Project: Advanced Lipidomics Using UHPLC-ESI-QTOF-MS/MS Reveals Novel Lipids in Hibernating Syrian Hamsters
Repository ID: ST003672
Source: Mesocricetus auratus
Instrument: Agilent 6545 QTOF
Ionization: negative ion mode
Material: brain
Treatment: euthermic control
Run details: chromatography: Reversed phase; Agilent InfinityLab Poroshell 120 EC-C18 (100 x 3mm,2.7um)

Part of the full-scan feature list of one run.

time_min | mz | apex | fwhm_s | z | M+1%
11.55 | 1256.636 | 7.6e2 | 8 | - | -
11.55 | 900.581 | 7.5e2 | 2 | - | -
11.55 | 1068.585 | 7.4e2 | 6 | - | -
11.55 | 864.572 | 4.8e3 | 19 | 1 | 46
11.55 | 878.638 | 3.3e3 | 3 | 1 | 48
11.55 | 751.566 | 1.5e3 | 3 | - | -
11.55 | 157.122 | 1.2e3 | 23 | - | -
11.56 | 818.576 | 4.2e3 | 4 | 1 | 47
11.56 | 799.593 | 2.2e3 | 4 | 1 | 55
11.56 | 791.582 | 9.7e2 | 3 | - | -
11.56 | 969.503 | 9.2e2 | 8 | - | -
11.57 | 676.586 | 6.2e3 | 4 | 1 | 54
11.57 | 1036.643 | 4.7e3 | 5 | 1 | 57
11.57 | 1200.646 | 8.0e2 | 6 | - | -
11.57 | 730.559 | 7.8e2 | 2 | - | -
11.58 | 996.657 | 2.3e3 | 4 | 1 | 61
11.58 | 870.676 | 2.3e3 | 3 | - | -
11.58 | 1118.644 | 1.9e3 | 6 | 1 | 71
11.58 | 936.634 | 1.7e3 | 4 | 1 | 47
11.58 | 1018.638 | 1.4e3 | 3 | 1 | 52
11.58 | 420.303 | 1.1e3 | 8 | - | -
11.58 | 1056.902 | 9.5e2 | 2 | - | -
11.58 | 483.299 | 8.7e2 | 6 | - | -
11.59 | 282.251 | 3.1e3 | 421 | - | -
11.59 | 854.631 | 3.1e3 | 5 | 1 | 54
11.59 | 279.231 | 2.0e3 | 35 | - | -
11.59 | 713.535 | 1.4e3 | 4 | - | -
11.59 | 1518.190 | 1.3e3 | 3 | 1 | 96
11.59 | 951.677 | 1.3e3 | 5 | - | -
11.59 | 679.554 | 1.1e3 | 10 | - | -
11.59 | 213.185 | 9.1e2 | 47 | - | -
11.59 | 352.212 | 7.8e2 | 8 | - | -
11.59 | 810.524 | 7.7e2 | 11 | - | -
11.60 | 990.563 | 3.2e3 | 5 | 1 | 52
11.60 | 932.612 | 2.4e3 | 4 | 1 | 62
11.60 | 818.622 | 1.6e3 | 4 | 1 | 47
11.60 | 1072.565 | 1.5e3 | 4 | 1 | 51
11.60 | 1544.205 | 1.1e3 | 2 | - | -
11.60 | 806.987 | 1.0e3 | 59 | - | -
11.60 | 751.553 | 4.2e3 | 4 | - | -
